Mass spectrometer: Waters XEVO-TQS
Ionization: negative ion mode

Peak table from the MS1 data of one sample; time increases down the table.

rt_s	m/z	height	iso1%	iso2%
119	134.375	7.5e6	-	-
119	164.529	6.9e6	-	-
119	164.786	6.9e6	-	-
119	135.143	6.9e6	-	-
119	454.270	6.6e6	-	-
119	161.136	6.5e6	-	-
119	454.334	6.2e6	-	-
119	136.936	6.0e6	-	-
119	454.398	6.0e6	-	-
119	137.000	5.4e6	-	-
119	136.872	5.0e6	-	-
119	136.744	4.9e6	-	-
119	135.207	4.5e6	-	-
119	170.932	4.5e6	-	-
119	136.680	4.4e6	-	-
119	135.911	4.2e6	-	-
119	742.377	4.1e6	-	-
119	170.868	4.1e6	-	-
119	137.192	4.0e6	-	-
119	136.552	4.0e6	-	-
119	136.808	3.9e6	-	-
119	135.271	3.6e6	-	-
119	136.040	3.3e6	-	-
119	741.993	3.0e6	-	-
119	421.176	2.8e6	-	-
119	170.548	2.7e6	-	-
119	154.094	2.1e6	-	-
121	160.496	9.7e6	-	-
121	160.432	9.2e6	-	-
121	164.914	7.0e6	-	-
121	164.978	6.5e6	-	-
121	507.720	6.4e6	-	-
121	165.042	6.4e6	-	-
121	509.577	6.3e6	-	-
121	164.658	6.2e6	-	-
121	164.593	6.0e6	-	-
121	165.106	5.2e6	-	-
121	172.596	4.7e6	-	-
121	136.616	4.5e6	-	-
121	160.304	4.4e6	-	-
